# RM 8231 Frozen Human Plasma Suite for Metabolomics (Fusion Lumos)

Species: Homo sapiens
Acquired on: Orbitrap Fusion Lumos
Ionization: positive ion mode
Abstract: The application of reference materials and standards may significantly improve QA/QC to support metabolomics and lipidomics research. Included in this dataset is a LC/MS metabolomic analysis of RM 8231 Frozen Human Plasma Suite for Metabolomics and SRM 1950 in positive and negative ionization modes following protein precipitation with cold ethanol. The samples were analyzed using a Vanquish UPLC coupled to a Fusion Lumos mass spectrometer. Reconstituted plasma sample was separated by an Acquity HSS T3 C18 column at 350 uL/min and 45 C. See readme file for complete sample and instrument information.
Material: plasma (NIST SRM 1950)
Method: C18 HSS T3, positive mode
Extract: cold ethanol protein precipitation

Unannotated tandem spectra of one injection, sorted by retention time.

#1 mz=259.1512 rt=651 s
51.012 / 1801
55.022 / 1953
56.035 / 2256
56.964 / 4211
62.981 / 2610
65.038 / 2015
65.923 / 1802
79.054 / 2313
84.959 / 3577
148.177 / 1942
149.022 / 4634
168.047 / 1832
170.996 / 2375
197.047 / 3477
215.058 / 10000
219.016 / 3887
233.068 / 6226

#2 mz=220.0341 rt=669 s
52.037 / 356
56.964 / 6880
70.980 / 2461
82.911 / 363
84.960 / 409
88.990 / 852
130.064 / 10000
132.076 / 1193
159.103 / 403
188.038 / 1048
204.145 / 764
206.010 / 3694
206.048 / 2927
220.033 / 3230

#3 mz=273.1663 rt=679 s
56.964 / 2678
73.104 / 606
79.054 / 1051
82.011 / 559
84.959 / 4246
114.070 / 575
114.904 / 476
167.036 / 715
183.067 / 574
192.193 / 529
209.047 / 1360
226.007 / 522
227.057 / 5405
241.074 / 969
245.068 / 2493
259.083 / 1368
273.166 / 10000

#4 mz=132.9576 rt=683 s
56.942 / 759
58.997 / 247
68.982 / 5200
70.997 / 179
72.936 / 385
73.013 / 169
77.008 / 260
79.053 / 199
86.096 / 276
86.992 / 8242
90.947 / 201
91.023 / 530
91.054 / 308
95.048 / 211
101.008 / 463
103.054 / 139
104.907 / 763
104.963 / 113
105.002 / 10000
105.069 / 786
109.034 / 175
119.018 / 2075
123.013 / 1471

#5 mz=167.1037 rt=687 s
56.964 / 2059
58.942 / 402
70.980 / 1410
75.945 / 103
76.952 / 159
79.054 / 209
84.959 / 10000
88.990 / 754
93.069 / 112
102.969 / 1238
104.947 / 358
106.963 / 348
107.000 / 464
116.985 / 121
120.980 / 215
121.016 / 332
124.050 / 475
138.952 / 121
149.022 / 227

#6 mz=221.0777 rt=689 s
56.022 / 117
56.964 / 519
67.054 / 201
73.046 / 179
79.053 / 145
81.069 / 219
84.959 / 534
90.976 / 188
95.085 / 138
105.069 / 182
109.100 / 155
121.028 / 200
123.079 / 178
133.101 / 144
147.981 / 154
163.023 / 1259
164.989 / 179
181.034 / 10000
192.909 / 141
192.984 / 158
195.049 / 319
197.029 / 128
199.045 / 1077
207.013 / 1837
221.077 / 402

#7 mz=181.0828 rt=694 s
56.964 / 903
65.038 / 152
84.959 / 10000
102.969 / 1168
116.985 / 139
120.980 / 202
121.028 / 264
124.050 / 261
133.028 / 117
135.043 / 119
149.022 / 1320
163.038 / 727
167.055 / 101

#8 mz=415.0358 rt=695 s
73.046 / 6675
75.026 / 368
80.947 / 287
91.056 / 10000
107.966 / 453
295.194 / 646
297.182 / 308
313.203 / 3037
326.966 / 983
331.214 / 1570
344.975 / 9731
415.036 / 1881

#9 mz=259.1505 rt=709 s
56.964 / 4355
72.061 / 1681
81.069 / 2252
84.959 / 10000
95.085 / 2551
139.945 / 1666
140.026 / 1973
142.842 / 1704
147.116 / 1674
149.022 / 7168
168.829 / 1843
173.011 / 1996
189.006 / 2134
196.054 / 1866
219.017 / 3328
229.075 / 1956

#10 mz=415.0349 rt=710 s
71.939 / 291
73.046 / 7036
80.947 / 552
91.056 / 9946
107.966 / 402
295.192 / 567
313.204 / 2639
326.966 / 682
331.214 / 1307
344.975 / 10000
362.031 / 331
394.740 / 323
415.035 / 2744

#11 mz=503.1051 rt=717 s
73.046 / 2932
91.057 / 2861
107.966 / 561
149.044 / 3184
167.055 / 6211
201.115 / 193
221.083 / 448
225.042 / 230
239.093 / 1670
264.266 / 241
266.998 / 199
281.050 / 1259
283.029 / 568
299.060 / 10000
326.963 / 218
344.974 / 3179
345.020 / 104
359.026 / 1486
415.033 / 1320

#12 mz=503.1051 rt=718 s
73.046 / 3530
91.057 / 3594
107.966 / 1925
133.998 / 517
149.044 / 3623
150.045 / 617
167.054 / 6934
168.056 / 2335
239.094 / 1014
240.095 / 913
249.897 / 699
281.051 / 1209
284.029 / 623
299.060 / 7295
300.061 / 10000
344.975 / 1396
345.976 / 3850
360.027 / 795
416.034 / 1648

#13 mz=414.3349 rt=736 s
73.046 / 1669
75.026 / 97
80.947 / 76
91.057 / 2375
98.096 / 118
103.042 / 75
105.072 / 131
107.085 / 75
107.966 / 78
302.142 / 113
326.966 / 174
344.975 / 2435
399.006 / 124
406.402 / 87
414.335 / 10000

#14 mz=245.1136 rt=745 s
55.054 / 4551
57.069 / 8491
61.941 / 3884
65.074 / 3733
70.065 / 9395
88.075 / 10000
91.053 / 5610
93.069 / 4565
102.078 / 3787
105.069 / 5571
106.085 / 5312
109.971 / 3862
200.103 / 5400
231.113 / 4705

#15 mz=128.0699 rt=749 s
55.041 / 201
55.054 / 414
68.049 / 254
70.064 / 10000
78.046 / 387
82.064 / 843
83.072 / 475
100.075 / 7080
102.045 / 784
110.059 / 112

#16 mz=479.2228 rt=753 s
81.069 / 243
89.931 / 106
95.085 / 166
107.084 / 167
109.099 / 141
111.041 / 195
126.027 / 141
141.015 / 223
170.053 / 353
184.071 / 297
199.019 / 337
213.069 / 132
217.029 / 739
255.094 / 264
257.096 / 230
285.178 / 330
303.189 / 3396
347.227 / 170
418.256 / 248
421.213 / 928
461.206 / 1534
479.218 / 10000

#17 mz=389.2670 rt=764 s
67.054 / 930
69.069 / 1589
81.069 / 1997
93.069 / 1171
95.085 / 2208
97.064 / 7017
105.069 / 1328
109.064 / 1263
109.101 / 1033
119.085 / 1479
121.101 / 967
133.100 / 1150
145.100 / 1069
149.095 / 1210
157.101 / 1260
159.116 / 1742
163.111 / 1342
175.111 / 1181
177.126 / 2903
187.111 / 934
225.041 / 1189
299.061 / 1002
335.235 / 2450
353.245 / 3489
357.066 / 1224
361.267 / 2089
371.256 / 2390
389.263 / 10000

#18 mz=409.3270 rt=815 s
57.069 / 1670
67.054 / 471
69.069 / 869
71.085 / 854
81.069 / 953
83.085 / 580
95.085 / 770
97.100 / 421
109.100 / 778
293.178 / 1197
313.206 / 525
409.327 / 10000

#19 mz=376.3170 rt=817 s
57.069 / 391
60.905 / 374
62.059 / 1040
67.054 / 388
198.089 / 397
235.076 / 395
292.197 / 426
319.367 / 424
334.249 / 1179
376.317 / 10000

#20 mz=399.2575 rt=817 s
57.069 / 622
71.085 / 370
81.069 / 317
83.085 / 191
88.990 / 206
95.085 / 225
109.100 / 213
133.034 / 1077
143.019 / 321
161.029 / 10000
161.095 / 224
179.040 / 460
221.055 / 193
313.203 / 327
313.275 / 336
333.248 / 463
399.256 / 720

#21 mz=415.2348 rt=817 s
56.964 / 795
73.046 / 1732
91.057 / 3127
119.886 / 643
179.904 / 580
246.160 / 544
282.314 / 681
295.193 / 1332
296.197 / 1978
313.204 / 3176
314.207 / 10000
331.213 / 1337
332.217 / 7124
345.976 / 2212
370.231 / 714
383.133 / 595

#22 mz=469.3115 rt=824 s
62.035 / 1769
72.098 / 2035
90.869 / 2184
184.072 / 3113
224.910 / 2329
246.157 / 10000
247.161 / 9551
272.146 / 1907
318.380 / 2349

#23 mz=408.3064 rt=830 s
57.069 / 175
81.018 / 10000
94.025 / 3650
95.033 / 409
108.041 / 848
122.057 / 603
123.065 / 317
136.072 / 665
137.080 / 336
150.088 / 1033
164.103 / 1342
165.111 / 191
178.119 / 1338
192.135 / 715
206.150 / 939
221.174 / 1532
248.161 / 765
250.176 / 6299
266.171 / 1833
372.298 / 226
408.303 / 219

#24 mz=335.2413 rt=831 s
55.054 / 244
57.069 / 118
58.997 / 139
67.054 / 320
69.070 / 226
77.008 / 206
81.069 / 419
83.085 / 200
84.959 / 219
93.069 / 185
95.018 / 144
95.085 / 410
107.085 / 110
109.100 / 140
121.100 / 137
131.018 / 201
133.100 / 107
180.157 / 104
189.004 / 101
251.149 / 107
303.216 / 3489
317.197 / 111
321.226 / 10000
333.150 / 235
335.242 / 789

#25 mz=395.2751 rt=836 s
55.054 / 7838
57.069 / 8243
67.054 / 5899
71.085 / 6269
81.069 / 7947
95.085 / 6778
121.064 / 5469
134.095 / 7626
184.073 / 5427
395.280 / 10000

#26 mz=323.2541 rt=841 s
56.964 / 10000
61.962 / 452
92.985 / 978
99.924 / 477

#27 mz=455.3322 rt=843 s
52.045 / 2771
55.054 / 3474
57.070 / 3699
65.884 / 3169
67.053 / 4177
69.069 / 5181
81.069 / 7271
93.069 / 3362
95.085 / 7373
97.078 / 3213
97.101 / 4380
109.100 / 3420
119.085 / 4006
163.988 / 3457
171.116 / 4858
191.982 / 5303
213.163 / 3633
343.193 / 7300
401.223 / 10000
439.356 / 7896

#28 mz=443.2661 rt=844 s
52.049 / 185
56.964 / 244
69.069 / 235
73.046 / 1250
81.069 / 221
91.056 / 1141
95.084 / 215
109.100 / 189
131.000 / 330
149.012 / 183
149.043 / 343
152.001 / 178
167.054 / 659
225.041 / 342
323.225 / 481
324.228 / 2595
341.235 / 2288
341.854 / 180
342.190 / 341
342.238 / 10000
342.995 / 276
343.195 / 415
356.253 / 467
359.027 / 2052
359.245 / 755
360.248 / 2856
374.260 / 241
398.264 / 483

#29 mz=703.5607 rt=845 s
57.069 / 198
67.054 / 282
69.070 / 205
71.085 / 168
81.069 / 422
83.010 / 178
86.096 / 482
95.085 / 344
105.069 / 168
109.101 / 317
121.100 / 153
135.116 / 319
147.116 / 231
149.132 / 217
161.132 / 220
184.072 / 4045
185.075 / 414
195.098 / 2456
236.205 / 153
247.131 / 164
317.207 / 897
319.224 / 495
335.171 / 351
335.218 / 10000
345.209 / 388
363.219 / 161
563.441 / 710
703.561 / 3992

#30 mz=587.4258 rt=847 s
55.054 / 110
67.054 / 256
69.069 / 153
79.054 / 190
81.069 / 273
82.065 / 340
83.085 / 126
93.069 / 174
95.085 / 292
107.085 / 139
126.018 / 118
247.241 / 142
264.267 / 10000
265.270 / 8057
340.352 / 120
587.424 / 8120

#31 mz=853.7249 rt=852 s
55.054 / 156
57.069 / 386
60.080 / 360
67.054 / 262
69.069 / 224
71.072 / 144
71.085 / 251
81.069 / 411
83.085 / 209
85.100 / 124
86.096 / 1501
87.099 / 142
93.069 / 159
95.085 / 364
97.101 / 123
98.983 / 167
104.106 / 190
105.069 / 126
109.101 / 171
119.085 / 140
123.116 / 125
124.999 / 917
133.100 / 131
145.100 / 134
184.073 / 10000
185.076 / 1076
597.489 / 167
853.726 / 128

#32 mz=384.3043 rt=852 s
81.069 / 1442
149.818 / 489
313.662 / 488
384.309 / 10000

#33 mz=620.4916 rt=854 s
55.054 / 80
57.070 / 86
67.054 / 117
68.941 / 244
68.946 / 123
69.069 / 136
81.069 / 115
83.085 / 99
86.096 / 446
95.085 / 116
97.101 / 108
124.999 / 166
184.072 / 3894
185.076 / 786
262.252 / 132
298.306 / 77
337.233 / 684
338.237 / 714
339.199 / 124
339.249 / 7007
340.253 / 6519
340.352 / 89
341.255 / 102
620.490 / 10000

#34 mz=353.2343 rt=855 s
56.964 / 1357
321.209 / 6504
339.219 / 10000
353.229 / 259

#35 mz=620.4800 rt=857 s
57.069 / 112
60.044 / 143
60.080 / 320
67.054 / 194
68.942 / 182
68.945 / 115
69.069 / 160
81.069 / 180
83.085 / 205
86.096 / 814
87.099 / 228
95.085 / 199
104.106 / 181
109.101 / 128
124.999 / 562
184.072 / 10000
185.076 / 1818
262.252 / 414
277.251 / 131
337.232 / 253
338.237 / 285
339.249 / 2294
340.252 / 2325
340.354 / 124
527.228 / 123
590.828 / 120
602.475 / 163
620.488 / 8521

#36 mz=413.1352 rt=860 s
55.054 / 175
57.069 / 264
67.054 / 172
69.069 / 212
81.069 / 211
83.085 / 305
88.993 / 141
89.000 / 166
95.085 / 298
119.084 / 174
131.085 / 199
142.937 / 10000
145.099 / 202
171.004 / 327
187.148 / 165
189.014 / 520
301.139 / 1415
340.779 / 163

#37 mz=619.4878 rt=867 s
57.069 / 382
69.053 / 424
69.057 / 285
69.069 / 210
71.085 / 334
81.069 / 314
83.084 / 538
86.096 / 369
95.085 / 352
98.074 / 244
104.106 / 315
123.116 / 233
127.835 / 196
145.963 / 223
184.072 / 3760
228.218 / 222
325.887 / 229
338.234 / 420
339.248 / 6196
340.252 / 10000
341.255 / 6973
358.245 / 319
359.247 / 1035
558.958 / 227

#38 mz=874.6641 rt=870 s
55.054 / 299
56.049 / 130
57.033 / 112
57.069 / 248
60.080 / 340
67.054 / 159
69.069 / 407
71.072 / 322
71.085 / 180
81.069 / 214
83.085 / 447
85.101 / 129
86.096 / 2156
95.085 / 201
97.100 / 300
98.983 / 155
104.106 / 189
109.100 / 149
124.999 / 959
146.981 / 1208
184.072 / 10000
691.600 / 169
815.591 / 165

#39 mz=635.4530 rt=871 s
184.072 / 936
185.076 / 259
186.077 / 139
253.270 / 103
264.267 / 671
265.271 / 477
266.274 / 210
319.192 / 277
337.204 / 1490
355.214 / 5884
355.265 / 203
365.105 / 145
371.210 / 143
373.225 / 10000
387.240 / 596
391.235 / 504
617.448 / 112
635.456 / 2141

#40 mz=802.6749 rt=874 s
60.080 / 293
71.072 / 141
86.096 / 1340
87.099 / 194
98.983 / 130
104.106 / 135
120.965 / 135
124.999 / 772
164.008 / 131
184.072 / 10000
185.076 / 1417
186.077 / 1019
187.080 / 123

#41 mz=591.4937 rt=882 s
57.069 / 9751
67.053 / 3745
69.069 / 3821
71.085 / 10000
73.046 / 5884
76.891 / 3376
81.069 / 6987
83.085 / 5312
91.057 / 3210
95.085 / 6431
104.106 / 7964
109.101 / 4958
184.072 / 9263
222.043 / 3250
239.093 / 6284
339.247 / 5161
363.694 / 3535

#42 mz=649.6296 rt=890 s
60.080 / 249
86.096 / 1095
87.099 / 299
104.106 / 127
124.999 / 611
184.072 / 10000
185.076 / 2935
186.077 / 1619
252.269 / 136
264.268 / 1152
265.271 / 750
282.279 / 124
299.138 / 181

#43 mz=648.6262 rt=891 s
60.080 / 262
86.096 / 1060
87.099 / 180
104.106 / 132
124.999 / 573
184.072 / 10000
185.076 / 1842
252.267 / 103
264.268 / 901
282.278 / 105

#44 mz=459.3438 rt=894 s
95.085 / 759
98.984 / 962
121.100 / 509
131.085 / 576
135.081 / 402
161.133 / 489
163.147 / 558
189.163 / 887
203.179 / 805
213.857 / 422
269.225 / 1150
287.235 / 1484
288.115 / 413
336.252 / 402
361.274 / 525
459.343 / 10000

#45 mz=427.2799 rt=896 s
57.070 / 598
69.011 / 425
71.085 / 534
86.096 / 1010
92.932 / 426
161.029 / 1255
180.958 / 494
198.967 / 891
315.156 / 510
418.319 / 910
427.280 / 10000

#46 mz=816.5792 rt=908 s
57.070 / 100
60.080 / 312
67.054 / 101
81.069 / 180
86.096 / 1228
87.099 / 118
95.085 / 143
98.984 / 107
104.106 / 145
124.999 / 673
184.073 / 10000
185.076 / 1247
186.077 / 112
224.236 / 169
236.236 / 1613
254.247 / 156
264.268 / 1049
492.477 / 122

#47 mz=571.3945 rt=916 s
54.936 / 430
67.073 / 415
81.069 / 1063
213.102 / 496
259.107 / 578
273.122 / 3157
275.316 / 469
285.122 / 1456
293.127 / 1064
299.137 / 1295
311.139 / 595
331.178 / 574
511.231 / 1142
553.243 / 1301
571.396 / 10000

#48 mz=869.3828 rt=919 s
81.069 / 186
184.072 / 895
213.100 / 192
225.101 / 241
231.111 / 190
239.116 / 219
240.124 / 195
253.132 / 272
271.106 / 507
271.143 / 803
273.122 / 978
284.114 / 379
285.122 / 690
287.138 / 273
293.128 / 208
297.122 / 3381
298.129 / 259
299.137 / 10000
311.137 / 254
406.172 / 272
511.232 / 302
523.232 / 259
547.232 / 310
553.244 / 460
565.241 / 1083
571.252 / 1486
583.252 / 4250
583.359 / 196

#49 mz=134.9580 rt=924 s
56.964 / 10000
57.934 / 479
58.942 / 1144
67.054 / 106
70.980 / 9463
74.975 / 311
75.945 / 347
76.952 / 340
77.038 / 133
79.053 / 587
81.069 / 110
84.959 / 424
88.990 / 3999
91.053 / 344
92.025 / 127
93.069 / 253
93.955 / 129
95.048 / 497
103.006 / 147
104.947 / 324
105.044 / 226
106.963 / 193
107.000 / 1709
107.048 / 132
107.085 / 251
119.901 / 203
121.016 / 357
125.010 / 210

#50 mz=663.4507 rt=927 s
55.028 / 265
57.069 / 1914
78.906 / 192
127.884 / 219
145.973 / 212
147.117 / 210
150.133 / 206
169.815 / 247
184.072 / 509
327.077 / 2581
383.139 / 5527
390.948 / 264
439.201 / 7812
495.263 / 10000
551.326 / 3765
576.123 / 220
607.387 / 1219
663.447 / 423

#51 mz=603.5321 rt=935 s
55.054 / 3757
57.069 / 5933
67.054 / 7896
69.069 / 6055
71.085 / 4480
79.054 / 1554
81.069 / 9712
83.085 / 5098
85.100 / 2474
91.053 / 580
93.069 / 2314
95.085 / 10000
97.100 / 3347
107.085 / 1445
109.100 / 5454
111.116 / 1528
121.100 / 2756
123.116 / 2460
133.101 / 640
135.116 / 2053
137.131 / 1199
149.132 / 1570
235.129 / 721
247.241 / 558
252.269 / 605
263.236 / 746
265.252 / 1359
355.376 / 567
